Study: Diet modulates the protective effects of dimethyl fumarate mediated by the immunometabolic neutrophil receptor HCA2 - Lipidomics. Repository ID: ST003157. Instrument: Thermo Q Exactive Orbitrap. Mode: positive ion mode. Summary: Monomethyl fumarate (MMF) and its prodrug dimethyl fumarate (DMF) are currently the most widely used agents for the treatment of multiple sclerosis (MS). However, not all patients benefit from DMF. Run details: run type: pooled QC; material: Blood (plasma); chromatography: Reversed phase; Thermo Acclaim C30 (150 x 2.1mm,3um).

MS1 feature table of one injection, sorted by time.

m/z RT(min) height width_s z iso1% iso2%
529.4603 14.46 1.7e5 13 - - -
430.9137 14.46 1.6e5 52 - - -
590.5249 14.46 1.6e5 13 - - -
866.8675 14.46 1.5e5 15 - - -
634.8732 14.46 1.2e5 20 - - -
753.6413 14.46 1.1e5 8 - - -
748.6208 14.48 1.3e6 25 1 41 12
591.4941 14.48 1.2e6 11 1 41 -
712.4888 14.48 2.7e5 73 1 33 -
359.3296 14.48 2.2e5 13 - - -
734.4704 14.48 1.8e5 54 - - -
852.6447 14.48 1.7e5 15 - - -
589.5305 14.48 1.6e5 17 - - -
338.3408 14.48 1.4e5 50 - - -
530.4639 14.48 1.3e5 11 - - -
572.5535 14.48 1.2e5 15 - - -
576.5341 14.52 1.1e6 19 1 50 13
792.6308 14.52 5.5e5 15 - - -
1484.9178 14.52 3.8e5 10 1 98 -
640.6234 14.52 3.5e5 10 1 42 -
889.6384 14.52 3.0e5 20 1 51 -
1506.8999 14.52 2.3e5 9 1 86 -
1501.9434 14.52 1.9e5 9 1 78 -
821.6496 14.55 1.1e6 20 - - -
577.5181 14.55 7.3e5 11 1 41 -
986.7196 14.55 3.8e5 10 1 69 28
730.5737 14.55 3.7e5 12 1 41 -
1147.9815 14.55 3.3e5 11 1 84 -
617.5112 14.57 4.2e6 11 1 41 10
806.6051 14.57 1.2e6 11 1 57 15
612.5559 14.57 6.9e5 9 1 46 -
617.5859 14.57 5.6e5 16 1 49 14
816.6087 14.57 2.9e5 12 1 41 -
828.5879 14.57 2.4e5 13 1 60 -
838.5923 14.57 2.0e5 13 1 64 -
860.5751 14.57 1.5e5 13 1 49 -
833.6389 14.57 1.2e5 11 - - -
339.2888 14.60 2.8e5 13 1 22 -
665.5865 14.60 2.0e5 11 - - -
564.4979 14.60 2.0e5 11 1 41 -
638.5713 14.63 1.2e6 12 1 48 11
1173.9995 14.63 2.2e5 8 1 81 35
850.5710 14.63 2.1e5 11 1 52 -
1163.9771 14.66 1.2e6 10 1 87 30
603.5343 14.66 1.2e6 12 1 41 10
667.5267 14.66 6.8e5 10 1 49 10
1228.0294 14.66 4.0e5 9 1 74 36
659.5008 14.66 2.9e5 10 1 48 -
662.5717 14.66 1.8e5 10 1 40 -
633.4635 14.66 1.5e5 7 - - -
854.6621 14.66 1.3e5 15 - - -
1244.0239 14.68 3.9e6 9 1 81 37
649.4798 14.68 2.6e6 11 1 41 12
774.6361 14.68 2.3e6 26 1 51 14
850.6671 14.68 1.8e6 23 1 55 15
411.3463 14.68 1.6e6 11 1 27 -
439.3777 14.68 1.4e6 11 1 29 5
1254.0443 14.68 1.1e6 11 1 83 37
656.5818 14.68 7.9e5 13 1 45 11
701.4934 14.68 2.1e5 11 1 47 -
669.5769 14.71 2.7e5 9 - - -
670.5735 14.71 2.7e5 12 - - -
824.5533 14.71 1.9e5 7 1 53 -
960.5298 14.71 1.2e5 7 - - -
1259.9996 14.71 1.2e5 9 1 99 -
780.5894 14.75 1.4e6 12 1 49 -
802.5734 14.75 3.2e5 12 1 50 -
828.6440 14.78 5.4e5 18 1 60 -
796.6174 14.78 3.6e5 30 1 68 -
1056.6167 14.78 2.9e5 19 1 70 -
703.5479 14.78 2.2e5 20 - - -
971.6402 14.82 2.7e6 18 1 60 15
1039.6276 14.82 1.9e6 18 1 55 18
846.6323 14.82 1.7e6 12 1 44 -
813.6044 14.82 1.4e6 12 1 52 13
1107.6156 14.82 1.1e6 19 1 56 23
920.6425 14.82 1.0e6 15 1 60 19
836.1655 14.82 9.4e5 12 - - -
893.6230 14.82 8.9e5 15 1 50 47
776.5920 14.82 6.9e5 12 1 38 -
1175.6038 14.82 6.5e5 19 1 66 21
1528.8799 14.82 5.9e5 15 1 87 49
985.6564 14.82 5.5e5 15 1 59 -
988.6307 14.82 5.4e5 17 1 42 -
798.6364 14.82 5.0e5 16 - - -
1716.3258 14.82 4.9e5 10 1 124 -
517.4604 14.82 4.8e5 12 1 32 -
1447.1860 14.82 4.7e5 10 1 57 -
1275.9965 14.82 4.6e5 12 2 235 -
1344.4854 14.82 4.5e5 10 - - -
1053.6426 14.82 4.2e5 19 1 62 29
1189.6178 14.82 3.9e5 19 1 53 -
1216.7702 14.82 3.7e5 10 - - -
869.6573 14.82 3.6e5 12 2 104 -
872.6498 14.82 2.9e5 23 1 58 -
872.7318 14.82 2.9e5 14 1 68 -
1097.5860 14.82 2.7e5 19 - - -
1202.6509 14.82 2.3e5 15 1 78 -
780.5508 14.82 2.2e5 25 1 55 -
563.4424 14.82 2.1e5 20 - - -
897.6334 14.82 2.1e5 14 - - -
914.6207 14.82 2.1e5 18 1 58 -
963.6149 14.82 2.1e5 28 1 46 79
1250.7611 14.82 2.1e5 12 2 82 -
1378.4805 14.82 2.0e5 12 - - -
1284.9931 14.82 2.0e5 13 - - -
1412.9756 14.82 1.9e5 12 - - -
1172.2859 14.82 1.9e5 10 - - -
1257.6049 14.82 1.9e5 18 1 64 -
1271.9850 14.82 1.9e5 12 - - -
972.1422 14.82 1.8e5 14 - - -
770.6027 14.82 1.8e5 36 1 45 -
1180.6688 14.82 1.7e5 18 1 86 -
862.6270 14.82 1.7e5 19 - - -
1211.7527 14.82 1.7e5 10 - - -
1151.8286 14.82 1.6e5 10 1 67 -
978.6007 14.82 1.6e5 14 - - -
865.6480 14.82 1.6e5 22 - - -
1378.9800 14.82 1.5e5 12 - - -
1005.6318 14.82 1.5e5 14 - - -
1192.5901 14.82 1.4e5 26 1 100 -
850.6276 14.82 1.3e5 12 - - -
795.6096 14.82 1.2e5 9 - - -
1506.8993 14.86 4.4e6 12 1 80 35
1648.3406 14.86 4.2e6 12 1 109 58
1501.9446 14.86 4.1e6 10 1 87 39
851.6371 14.86 1.5e6 12 1 57 21
1626.3597 14.86 1.0e6 10 1 107 71
876.6826 14.86 1.0e6 19 1 58 19
1242.0020 14.86 7.6e5 12 2 182 -
917.6683 14.86 7.3e5 15 1 54 -
1182.2731 14.86 7.1e5 10 2 125 -
775.9348 14.86 6.8e5 14 2 84 -
961.6103 14.86 5.1e5 15 - - -
1578.1196 14.86 5.0e5 10 2 107 -
1309.9898 14.86 4.4e5 10 1 124 -
1596.8700 14.86 4.1e5 12 1 60 -
795.6735 14.86 4.0e5 14 1 57 -
1029.5984 14.86 3.8e5 15 1 70 41
1589.1126 14.86 3.7e5 10 2 158 -
744.6254 14.86 3.6e5 20 1 38 -
467.4084 14.86 3.5e5 10 - - -
1171.7850 14.86 3.3e5 10 - - -
904.1532 14.86 3.2e5 14 - - -
937.6479 14.86 2.8e5 12 2 107 -
1466.9039 14.86 2.5e5 12 1 87 -
898.6660 14.86 2.2e5 13 - - -
1033.6102 14.86 2.2e5 14 1 71 -
962.7191 14.86 2.1e5 10 - - -
1281.8382 14.86 2.1e5 20 - - -
815.7688 14.86 2.0e5 10 - - -
1217.2711 14.86 1.9e5 10 - - -
1165.5739 14.86 1.8e5 19 1 83 -
1613.8598 14.86 1.7e5 13 - - -
732.5879 14.91 4.5e5 15 1 35 -
1121.6315 14.91 4.3e5 19 1 52 -
1243.5880 14.91 2.7e5 21 1 61 -
602.5861 14.91 1.3e5 10 - - -
1325.5918 14.91 1.2e5 11 - - -
776.5540 14.91 1.1e5 14 - - -
755.2469 14.95 9.2e5 10 1 68 66
639.4373 14.95 7.2e5 10 1 42 -
585.4292 14.95 6.5e5 10 1 45 -
431.3876 14.95 5.9e5 10 - - -
642.5780 14.95 3.6e5 7 - - -
429.3718 14.95 2.9e5 10 - - -
1124.6057 14.95 2.1e5 23 1 61 -
794.6416 14.95 2.0e5 49 - - -
1311.5753 14.95 1.7e5 23 - - -
281.1410 14.95 1.6e5 7 - - -
864.6448 14.95 1.5e5 24 - - -
1098.5901 14.95 1.4e5 34 1 91 58
739.2146 14.95 1.4e5 7 - - -
299.0610 14.95 1.3e5 7 - - -
838.6287 14.98 1.8e6 23 1 52 -
659.5223 14.98 6.6e5 23 1 43 -
890.6619 14.98 1.6e5 11 - - -
667.6016 14.98 1.5e5 14 - - -
808.6214 14.98 1.4e5 20 - - -
655.5703 14.98 1.4e5 20 - - -
643.6019 14.98 1.2e5 17 - - -
906.6171 15.01 4.4e5 25 1 64 22
843.6666 15.01 3.8e5 24 1 35 -
962.6160 15.01 2.2e5 34 - - -
616.5638 15.03 3.1e5 12 1 38 -
576.5708 15.03 1.3e5 8 1 40 -
1622.3243 15.03 1.2e5 12 1 91 -
812.6146 15.07 1.7e6 21 - - -
643.5273 15.07 5.9e5 12 - - -
880.6016 15.07 4.1e5 18 1 61 -
756.5909 15.07 3.6e5 10 1 44 -
891.6597 15.07 1.8e5 18 - - -
935.5947 15.07 1.7e5 22 1 51 40
638.5722 15.07 1.5e5 10 1 52 -
948.5887 15.07 1.1e5 17 - - -
877.6388 15.09 2.2e6 14 1 50 16
1013.6134 15.09 5.2e5 16 1 59 19
804.5875 15.09 3.4e5 13 1 52 -
819.6945 15.09 2.2e5 12 1 57 -
1027.6304 15.09 1.7e5 14 1 54 -
959.6421 15.09 1.5e5 14 1 52 -
825.6220 15.09 1.4e5 14 1 54 -
750.5770 15.09 1.2e5 16 - - -
782.6072 15.12 1.4e6 13 1 52 12
945.6263 15.12 7.5e5 16 1 57 16
1081.6009 15.12 4.4e5 14 1 52 16
641.5870 15.12 3.9e5 13 1 47 -
854.6698 15.12 2.9e5 9 1 43 -
826.5691 15.12 2.9e5 13 1 47 -
1149.5895 15.12 2.4e5 16 1 63 24
867.6092 15.12 2.4e5 14 1 62 44
1095.6198 15.12 1.7e5 14 1 44 -
894.5595 15.12 1.5e5 13 1 40 -
1003.5834 15.12 1.5e5 14 1 60 53
1217.5812 15.12 1.4e5 22 1 74 -
670.6348 15.12 1.2e5 11 - - -
654.5665 15.15 2.6e5 28 - - -
562.5198 15.15 1.6e5 15 1 38 -
1619.3292 15.18 1.4e5 10 1 104 71
792.6716 15.21 3.5e6 9 1 54 16
810.6830 15.21 2.5e6 9 1 59 18
800.6529 15.21 2.5e6 20 1 52 13
630.6188 15.21 1.7e6 11 1 45 10
668.5957 15.21 8.7e5 10 1 46 11
848.6384 15.21 4.0e5 8 - - -
839.7008 15.21 3.4e5 18 1 53 15
628.6033 15.21 3.3e5 11 1 43 -
669.5432 15.21 3.1e5 9 1 43 -
900.6520 15.21 3.0e5 11 1 53 17
612.6082 15.21 2.8e5 11 1 39 -
890.6225 15.21 1.8e5 14 - - -
1036.6274 15.21 1.7e5 9 1 67 -
646.6135 15.21 1.6e5 11 1 46 -
1642.3403 15.21 1.5e5 8 1 94 -
1369.3859 15.24 5.6e5 11 1 116 85
892.6813 15.24 5.1e5 16 1 55 18
1368.3846 15.24 4.1e5 9 - - -
680.5834 15.24 2.5e5 11 1 46 -
685.5377 15.28 4.4e5 11 1 42 11
529.4623 15.38 3.2e6 11 1 40 8
671.5231 15.38 2.6e6 10 1 44 11
666.5680 15.38 1.6e6 10 1 43 10
569.4547 15.38 1.0e6 10 1 39 9
545.4571 15.38 5.9e5 10 1 57 19
555.5817 15.38 3.1e5 9 1 42 -
687.4972 15.38 3.0e5 10 1 45 18
694.5985 15.38 1.9e5 10 1 44 -
766.6568 15.41 2.0e6 12 1 57 15
784.6679 15.41 1.7e6 10 1 51 14
604.6034 15.41 8.1e5 12 1 45 11
758.6072 15.41 5.8e5 12 1 50 11
473.3994 15.41 4.8e5 11 1 38 -
642.5816 15.41 1.9e5 10 1 48 -
874.6337 15.41 1.8e5 10 1 47 19
780.5895 15.41 1.7e5 12 1 47 -
617.5876 15.41 1.7e5 13 1 46 -
802.5718 15.41 1.4e5 12 1 43 -
1010.6121 15.41 1.2e5 11 1 49 -
586.5927 15.44 1.4e5 10 1 41 -
654.6403 15.46 1.4e5 13 1 50 -
866.6638 15.50 8.2e5 16 1 57 -
669.6196 15.50 2.0e5 13 1 53 -
888.6459 15.50 1.1e5 16 1 55 -
562.5199 15.53 2.0e5 11 1 43 -
685.5516 15.53 1.8e5 69 - - -
948.2865 15.53 1.3e5 11 1 88 50
1040.6332 15.53 1.2e5 16 - - -
903.6550 15.55 7.3e5 14 1 53 27
1107.6171 15.55 1.8e5 12 - - -
567.4748 15.55 1.8e5 11 1 32 -
815.6960 15.57 3.8e6 15 1 38 10
548.5039 15.57 8.2e5 6 1 36 -
837.6787 15.57 7.4e5 13 1 69 -
868.6791 15.57 6.0e5 22 1 57 18
850.6684 15.57 5.4e5 19 1 55 -
553.4595 15.57 1.2e5 12 - - -
647.5178 15.60 4.1e5 12 1 44 10
316.1882 15.60 1.6e5 65 - - -
1079.8988 15.63 6.3e5 8 1 73 32
551.4438 15.63 2.4e5 9 1 37 -
935.7326 15.63 1.7e5 23 1 65 40
1498.9371 15.65 2.0e5 11 1 85 39
731.5799 15.65 1.2e5 17 - - -
1520.9197 15.65 1.1e5 11 1 77 -
750.4075 15.68 1.4e6 6 1 49 49
1355.8330 15.68 8.2e5 8 1 95 89
685.4371 15.68 4.7e5 14 1 47 11
709.3780 15.68 1.9e5 4 - - -
593.5994 15.73 8.5e5 11 1 43 10
688.6229 15.73 7.6e5 11 1 48 12
615.5812 15.73 5.3e5 9 1 41 -
666.6407 15.73 4.6e5 9 1 50 11
808.6238 15.73 1.5e5 19 1 35 -
842.6655 15.75 1.4e6 16 1 52 15
827.7034 15.75 1.3e6 15 1 57 17
789.6858 15.75 6.0e5 15 1 44 11
849.6856 15.75 2.7e5 13 - - -
864.6481 15.75 1.4e5 16 1 62 -
811.6671 15.75 1.2e5 16 1 54 -
784.6240 15.75 1.2e5 12 1 55 -
832.6664 15.78 4.5e5 11 1 51 -
752.6212 15.78 4.2e5 9 - - -
757.5764 15.78 1.3e5 11 - - -
656.5978 15.81 2.4e5 10 1 43 11
874.6694 15.85 1.2e5 24 - - -
662.6079 15.88 8.7e5 8 1 44 10
619.6042 15.88 2.5e5 13 1 43 9
640.6258 15.90 5.3e5 10 1 45 10
684.6512 15.95 2.3e5 10 1 51 -
746.6058 15.95 2.1e5 20 1 35 -
846.7071 15.95 1.9e5 10 1 48 -
902.7013 15.95 1.6e5 18 1 64 -
745.5966 15.95 1.3e5 19 - - -
833.7111 15.97 4.1e5 14 1 53 15
804.6487 15.97 1.4e5 16 1 56 -
1164.6075 16.00 1.1e5 12 1 34 -
823.6665 16.03 4.6e6 15 1 51 14
1442.4020 16.03 3.7e5 8 1 134 -
517.4613 16.03 3.1e5 9 1 37 -
908.6444 16.03 1.9e5 15 1 56 -
630.5800 16.03 1.5e5 14 1 37 -
669.6179 16.03 1.3e5 16 1 57 -
891.6544 16.06 1.4e6 15 1 53 16
959.6421 16.06 4.8e5 15 1 54 22
1027.6296 16.06 3.9e5 15 1 59 16
1095.6174 16.06 2.9e5 15 1 59 21
671.5222 16.06 1.8e5 9 1 48 14
771.6120 16.06 1.3e5 17 1 51 21
801.7634 16.06 1.2e5 15 - - -
1163.6054 16.08 1.8e5 15 - - -
888.3160 16.08 1.7e5 7 1 83 69
881.6251 16.08 1.6e5 15 - - -
830.6639 16.08 1.4e5 29 1 54 -
847.3783 16.08 1.3e5 8 - - -
905.6692 16.08 1.3e5 15 1 57 -
973.6561 16.08 1.2e5 17 - - -
1231.5923 16.08 1.1e5 15 1 55 -
829.2660 16.10 8.1e5 9 1 72 72
797.6272 16.10 1.5e5 16 1 58 -
341.1081 16.10 1.5e5 9 - - -
848.3765 16.10 1.2e5 7 - - -
810.6367 16.17 2.5e5 14 1 51 -
820.6630 16.22 4.0e6 10 1 53 14
915.7054 16.22 2.0e5 28 1 66 -
780.6699 16.25 1.1e6 12 1 59 16
619.5257 16.25 7.2e5 10 1 39 -
618.6177 16.25 5.0e5 12 1 55 -
876.6820 16.25 3.0e5 26 1 68 -
671.5574 16.25 2.8e5 7 1 42 -
737.5686 16.25 2.4e5 10 1 45 -
429.3723 16.25 1.9e5 12 1 24 -
732.6138 16.25 1.5e5 7 - - -
798.6809 16.27 9.8e5 12 1 57 16
852.6861 16.27 7.4e5 12 - - -
830.7060 16.27 3.4e5 9 1 53 -
668.6522 16.27 3.0e5 10 1 44 -
1459.2074 16.27 2.4e5 8 1 102 33
758.6041 16.27 1.7e5 11 - - -
684.6113 16.30 3.2e6 9 1 36 11
697.6064 16.30 1.1e6 9 1 71 27
1258.0731 16.30 7.5e5 9 1 72 37
746.5126 16.30 2.8e5 11 1 56 -
1001.4716 16.30 2.5e5 9 - - -
880.6738 16.30 1.9e5 14 1 65 -
579.5324 16.30 1.8e5 9 1 53 -
544.4704 16.30 1.6e5 8 - - -
699.6321 16.30 1.6e5 9 - - -
1051.8117 16.30 1.5e5 11 1 67 -
1310.1034 16.30 1.4e5 9 1 117 -
1137.4452 16.30 1.3e5 11 - - -
1295.1289 16.32 2.1e6 8 1 87 42
1316.0574 16.32 1.3e6 9 1 100 50
729.5233 16.32 1.2e6 11 1 38 9
1284.0874 16.32 4.1e5 8 1 81 34
865.4985 16.32 4.0e5 9 1 51 -
933.4862 16.32 3.3e5 11 1 44 -
797.5092 16.32 3.2e5 11 1 53 -
719.4948 16.32 2.7e5 9 1 42 35
1301.2461 16.32 2.6e5 8 - - -
670.5945 16.32 1.9e5 8 - - -
605.5480 16.32 1.7e5 9 - - -
834.6358 16.32 1.6e5 15 - - -
712.6433 16.32 1.5e5 9 - - -
645.6168 16.32 1.4e5 12 1 51 -
325.0166 16.32 1.4e5 8 - - -
879.5143 16.32 1.3e5 9 - - -
640.5851 16.32 1.3e5 9 - - -
784.6201 16.32 1.2e5 15 - - -
947.5014 16.32 1.2e5 12 - - -
607.3900 16.32 1.1e5 25 - - -
645.5426 16.34 3.9e5 11 1 47 -
827.6994 16.34 3.8e5 15 - - -
829.6826 16.34 2.6e5 20 - - -
1323.9805 16.34 1.9e5 13 1 88 -
698.6292 16.34 1.6e5 11 - - -
1187.9730 16.34 1.3e5 8 - - -
680.4799 16.34 1.2e5 17 - - -
467.4083 16.37 2.6e6 9 1 31 6
411.3455 16.37 8.3e5 9 1 33 -
1216.0632 16.37 1.8e5 14 1 89 46
